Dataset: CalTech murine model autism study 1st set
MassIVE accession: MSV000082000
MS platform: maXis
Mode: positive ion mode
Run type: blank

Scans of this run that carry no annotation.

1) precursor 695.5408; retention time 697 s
50-100%	693.5278,695.5384
0-10%	115.0770,117.0898,158.1170,226.0134,250.1859,250.9894,265.1622,354.0913,360.7628,383.3319,407.2964,548.2299,692.4668,692.5149,693.4305,693.6074

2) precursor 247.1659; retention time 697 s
50-100%	124.0872,247.1632
10-50%	133.0139,143.0549,163.0835,185.8849
0-10%	121.0924,135.0809,148.0876,206.9381,231.1142

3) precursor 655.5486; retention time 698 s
50-100%	171.0137,407.3015,653.5424,655.5515
10-50%	137.0063,153.0017,155.0187,173.0117,325.2555,389.2885,391.2891,408.3073,409.2913,635.5264,637.5403,638.5501,641.5706,653.4709

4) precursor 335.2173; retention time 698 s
50-100%	335.2166
10-50%	204.0913,233.0860,288.8971,315.0905,333.2064
0-10%	249.0734,253.1605,259.0602,295.1663,311.9886,319.2125,319.2406,325.6665,329.9710,333.0966,333.1255

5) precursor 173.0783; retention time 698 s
50-100%	173.0769
10-50%	130.0601
0-10%	124.9570,132.0759,139.9240,144.0983,149.9662,151.9113,151.9408

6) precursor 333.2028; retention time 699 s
50-100%	333.1998
10-50%	91.0543,163.0881,184.0567,201.9270,226.9540,249.1055,288.2876,288.8817,295.2780,314.0934,315.0938,316.0712,331.0945,331.2155
0-10%	180.9123,240.0906,268.0286

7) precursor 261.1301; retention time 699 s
50-100%	261.1290
10-50%	83.0860,148.0829,181.9988,210.8814,219.9798,227.0513
0-10%	163.1081,172.9269,177.1154,191.0959,203.1721,219.0569

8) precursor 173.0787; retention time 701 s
50-100%	173.0799
10-50%	88.0762,130.0596

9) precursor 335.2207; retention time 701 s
50-100%	333.2049,335.2191
10-50%	333.2422
0-10%	132.9867,168.0417,179.0617,186.0750,228.1745,241.2628,250.1057,266.1385,272.9684,280.1562,281.1678,316.0741,333.0995,333.1464

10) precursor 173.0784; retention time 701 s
50-100%	173.0761
10-50%	85.0434,130.0610
0-10%	122.1385,129.0645,131.0811,131.9486,146.0603,157.1231,169.9475

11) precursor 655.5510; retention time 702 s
50-100%	171.0133,407.3011,637.5386,653.5420,655.5479
10-50%	121.0990,137.0091,153.0045,155.0188,172.0102,183.1254,323.2458,325.2577,408.3026,409.2978,635.5148,641.5816
0-10%	636.5297

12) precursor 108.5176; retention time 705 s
50-100%	84.9936,97.0098,98.9546

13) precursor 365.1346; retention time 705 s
50-100%	365.1329
10-50%	363.1762
0-10%	159.0512,174.9054,179.0318,186.0971,192.9738,197.0112,225.0454,226.9484,227.9544,252.8840,283.0838,303.2951,333.1769,356.2336,361.7164,363.2291

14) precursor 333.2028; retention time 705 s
50-100%	333.2017
10-50%	296.0788
0-10%	123.0396,136.1102,197.0895,198.8605,208.0870,209.0739,239.1789,256.2352,272.0710,275.0938,291.9095,315.0724,319.2802,327.9158,331.1209,331.2252

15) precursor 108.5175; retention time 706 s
50-100%	82.0646,98.9482,106.0147

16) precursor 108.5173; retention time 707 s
50-100%	98.9508
10-50%	88.0041

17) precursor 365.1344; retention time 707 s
50-100%	365.1353
10-50%	363.1804
0-10%	131.0875,145.0260,146.0129,158.9641,171.0076,184.8859,199.1198,232.1640,293.1343,324.9355,326.1556,329.1058,332.1320,334.1935,363.1400,363.2426

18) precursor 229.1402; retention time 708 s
50-100%	229.1401
10-50%	187.0551
0-10%	89.0261,119.9740,130.0679,145.9537,157.0131,163.9642,167.0647,168.0620,168.1028,174.9426,187.9800,189.0808,189.1098,211.1293,213.1088

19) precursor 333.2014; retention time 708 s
50-100%	333.2046
10-50%	80.9505,89.0591,91.0570,153.0674,167.0416,233.1115,243.2011,277.2037,331.1516,331.2066
0-10%	82.9428,147.9374,150.0562,184.8478,211.0542,272.0646,286.0859

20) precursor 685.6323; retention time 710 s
50-100%	171.0137,391.3076,643.5942,685.6307
10-50%	153.0025,155.0170,172.0104,392.3076,408.3026,415.3026,540.3676,644.5876,645.5983,653.5274,669.6188,682.5786,683.4832,683.5688

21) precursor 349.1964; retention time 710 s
50-100%	349.1960
10-50%	80.9472,161.1006,303.8155,331.0866,347.1796
0-10%	85.0672,217.0282,230.0596,239.1094,249.1496,263.1726,271.7089,273.1090,291.1532,308.9502,309.2043,347.2747

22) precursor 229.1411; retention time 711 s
50-100%	229.1399
0-10%	104.9551,120.9734,135.1159,145.9559,148.0866,149.0692,169.0403,175.1189,181.0695,184.8854,184.9517,188.9161,200.9733,201.1433,207.0041,211.1253,213.1530

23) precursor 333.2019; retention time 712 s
50-100%	333.2026
10-50%	91.0535,314.0690,331.1923
0-10%	143.0295,189.1042,207.8555,230.0411,235.1282,244.8364,252.0658,271.1009,293.1153,296.2298,297.1904,315.0240,317.2147

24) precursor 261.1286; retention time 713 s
50-100%	261.1286
10-50%	113.1235
0-10%	129.1290,149.1113,152.9561,170.0536,175.9962,179.1183,185.1092,189.0899,196.1578,196.9566,210.8753,218.9680,219.9873,221.9932,245.1579,247.8828

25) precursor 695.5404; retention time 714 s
50-100%	693.5306,695.5401
10-50%	692.5118,693.6316
0-10%	107.0867,155.0186,175.1290,196.1149,207.1129,285.8488,314.2783,371.2425,394.2288,487.8035,534.9868,581.4020,692.5768,693.4617

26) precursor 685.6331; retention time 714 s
50-100%	171.0132,391.3002,643.5835,685.6329
10-50%	137.0077,153.0017,392.3088,393.3184,407.3029,416.3198,644.5959,645.5989,653.5318,668.5914,682.5629,683.5377,683.5724,683.6252

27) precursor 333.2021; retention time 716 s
50-100%	333.2039
10-50%	91.0527,240.2671,314.0801,331.2076
0-10%	182.0405,193.1271,217.1219,227.0138,243.0899,246.1095,267.8859,270.9051,276.9467,285.8059,285.9128,293.0232,299.1816

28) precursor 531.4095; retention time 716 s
50-100%	227.0219,229.0009,531.4033
10-50%	89.0608,193.0170,197.0113,199.0164,210.9920,211.0274,213.0072,214.0089,228.0238,247.0102,276.2357,432.3372,529.3756,529.4164,529.5764

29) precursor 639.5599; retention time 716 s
50-100%	171.0130,639.5585
10-50%	137.0082,153.0029,155.0185,172.0198,391.3090,407.2981,408.3018,601.4933,602.4823
0-10%	121.0077,154.0054,178.9648,247.0077,300.2800,361.0688,637.5131

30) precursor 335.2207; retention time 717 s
50-100%	333.2049,335.2159
10-50%	92.0586,217.0875,333.3293
0-10%	101.0605,149.0918,156.1376,182.0444,193.1889,194.0854,202.0166,230.0416,265.1004,293.1469,294.1454,317.2341,333.0988

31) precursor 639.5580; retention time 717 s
50-100%	171.0136,639.5573
10-50%	113.9649,137.0087,151.0294,153.0042,154.0027,172.0136,193.0705,198.9913,389.2942,391.3083,392.3055,405.2881,407.3055,408.2993,409.3216,601.4970

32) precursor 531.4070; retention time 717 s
50-100%	531.4089
10-50%	193.0198,197.0129,211.0218,213.0060,227.0222,228.0219,229.0042,247.0101
0-10%	209.0478,212.0253,229.0343,230.0013,230.9995,232.9958,281.1037,297.0982,445.2582

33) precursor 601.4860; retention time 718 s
50-100%	601.4883
10-50%	194.9960,197.0115,213.0069,229.0021
0-10%	179.0016,180.9809,198.0144,198.9917,210.9905,214.0062,214.9871,230.0010,232.9961,247.0102,267.0888,281.1064,435.2773

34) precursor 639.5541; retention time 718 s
50-100%	171.0134,407.3026,639.5552
10-50%	118.9949,121.0123,137.0123,153.0013,155.0212,175.1369,213.0051,361.2436,389.3053,391.3106,408.3086,601.4866,602.4830
0-10%	602.4551,637.4315

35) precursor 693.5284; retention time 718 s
50-100%	693.5338
10-50%	691.4644,691.5120
0-10%	97.1013,157.1035,171.0107,228.0322,250.2799,291.2218,362.2330,366.3176,381.0019,389.2918,620.4129,660.2011,677.7632,689.9983,691.3812

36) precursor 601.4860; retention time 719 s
50-100%	601.4879
10-50%	194.9953,197.0117,198.9892,213.0061,228.9999
0-10%	164.9853,179.0012,180.9785,196.9752,198.0106,210.9902,214.0072,214.9849,233.0001,247.0101,267.0892,281.1059

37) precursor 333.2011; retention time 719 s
50-100%	333.2049
10-50%	192.0621,211.1461,253.1428,257.2016,289.1614,331.1952
0-10%	107.0698,119.0886,153.0008,168.0365,244.0820,292.1599,312.1609,331.1003,331.3370

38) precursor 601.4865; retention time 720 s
50-100%	601.4844
10-50%	194.9960,197.0108,213.0061,214.9861,229.0009,247.0134
0-10%	179.0017,180.9792,196.9738,198.0134,198.9920,210.9902,230.0012,232.9955,267.0900,281.1049,283.0862

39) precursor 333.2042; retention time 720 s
50-100%	333.2021
10-50%	177.0268,179.0616,331.2054
0-10%	143.0311,165.0708,172.0763,196.1136,215.1317,223.0618,239.1297,240.2678,242.1960,257.2671,270.0902,270.8950,293.0986,296.0802

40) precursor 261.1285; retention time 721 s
50-100%	261.1304
10-50%	173.0941,198.9567,227.2427
0-10%	87.0817,128.1447,133.9596,147.1365,154.9715,159.0803,179.0908,190.0935,244.1227

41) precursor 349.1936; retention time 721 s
50-100%	349.1944
10-50%	79.0227,116.9843,135.0788,179.9959,201.0877,294.1398,307.1843,325.9200,347.1887,347.3138
0-10%	234.0830,239.1070,301.0974,306.1916,308.9490,309.2012,333.2460

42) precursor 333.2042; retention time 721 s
50-100%	333.2043
10-50%	314.0840
0-10%	80.0148,91.0534,121.0135,162.1364,186.0740,194.1555,206.1645,234.0563,239.2387,249.1246,251.0676,294.9863,297.1582,309.1505,313.0775,331.1877

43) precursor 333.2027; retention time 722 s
50-100%	333.2041
10-50%	92.0604,110.1023,122.0292,173.1600,240.2735,244.0618,272.2032,281.6866,314.0787,331.2095
0-10%	191.1091,228.0206,260.2147,285.8077,317.9640,319.2765,331.1722

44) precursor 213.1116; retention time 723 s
50-100%	213.1099
10-50%	83.0469,85.0532,147.0926,148.9474,173.0964,177.1236
0-10%	131.0939

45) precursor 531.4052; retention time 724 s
50-100%	531.4056
10-50%	193.0578,197.0124,209.0096,210.9884,211.0152,211.0288,213.0071,227.0236,228.0189,229.0052,247.0104,529.3768
0-10%	178.9931,193.0133,194.9993,196.9846,249.0010

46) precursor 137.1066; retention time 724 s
50-100%	79.0209,137.1064
0-10%	79.0054,108.0899,109.0731,123.0768

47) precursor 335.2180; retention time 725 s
50-100%	333.2017,335.2212
10-50%	80.9457,130.0662,188.8719,207.1181,277.1414,333.1532,333.2943
0-10%	179.0738,213.1074,247.1671,262.0138,293.2016,313.0014,319.2848,333.1068,333.2382

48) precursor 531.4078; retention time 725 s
50-100%	531.4048
10-50%	197.0110,209.0113,211.0255,213.0039,227.0228,228.9987,247.0101,529.3612
0-10%	179.0049,193.0132,193.8882,196.9780,201.9924,209.0474,212.0253,228.0210,270.1960

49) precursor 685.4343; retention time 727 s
50-100%	685.4349
10-50%	137.0078,153.0042,171.0144,391.3135,407.3097,643.5848
0-10%	121.0163,155.0177,299.0568,392.3056,408.3083,644.5953,645.5974,668.5721,682.5755,683.4736,683.6027

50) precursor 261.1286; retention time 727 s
50-100%	261.1302
0-10%	119.0856,129.1295,146.9980,147.1356,163.0520,167.0536,170.9749,176.1005,182.0928,192.8746,203.1160,225.1799,227.0592,234.9933,237.9892

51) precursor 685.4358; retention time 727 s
50-100%	685.4374
0-10%	121.0107,137.0096,153.0034,155.0189,171.0137,172.0133,233.1823,391.3072,407.3000,471.8454,643.5861,644.5965,645.5910,653.5332,682.5646,683.4499,683.5840

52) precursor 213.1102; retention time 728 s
50-100%	213.1122
10-50%	167.1438,170.1694,172.0642
0-10%	96.0426,139.9887,144.9827,145.0468,155.0779,168.0560,170.9214,173.1019,195.1333,197.1057

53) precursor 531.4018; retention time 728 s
50-100%	211.0294,213.0060,227.0221,531.4058
10-50%	180.0018,194.0148,194.9922,197.0083,209.0520,210.9913,212.0306,214.9875,228.0248,229.0036,229.9976,247.0116,374.2552,529.3638

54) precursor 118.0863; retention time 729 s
50-100%	118.0869
0-10%	94.9429

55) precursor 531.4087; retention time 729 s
50-100%	211.0279,531.4038
10-50%	179.0026,197.0123,213.0106,227.0229,229.0028,231.0138,245.0394,247.0126,282.1086,529.4203,529.4967
0-10%	193.0131,209.0164,214.9868,245.0025,529.3444

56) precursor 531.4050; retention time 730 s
50-100%	531.4109
10-50%	194.9921,197.0085,209.0088,210.9919,211.0263,213.0056,227.0204,229.0065,247.0096,249.0103
0-10%	193.0225,214.0092,215.0020,245.0403,248.0173,284.3085,297.1028

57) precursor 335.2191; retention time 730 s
50-100%	333.2046,335.2178
0-10%	90.9793,109.0688,165.9318,168.0416,174.0197,178.0548,223.0700,227.0234,230.0438,271.3217,294.9091,332.2946,332.7950,333.1048,333.1433,333.3261

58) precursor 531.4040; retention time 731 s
50-100%	227.0220,531.4063
10-50%	194.9949,197.0121,209.0112,211.0286,212.0284,213.0045,229.0022,247.0123
0-10%	161.0957,171.0090,193.0209,195.9914,213.0317,214.0071,229.0379,529.4016

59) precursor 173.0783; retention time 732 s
50-100%	173.0798
10-50%	130.0605
0-10%	113.0306,133.9269,134.0818,155.1074,158.0858

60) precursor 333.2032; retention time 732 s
50-100%	333.2004
10-50%	91.0552,144.8475,170.0986,173.1194,179.0774,198.9541,227.1878,251.1549,256.2647,264.1186,291.1702,314.0895
0-10%	144.0677,149.0203,255.0490,265.2595,331.2235
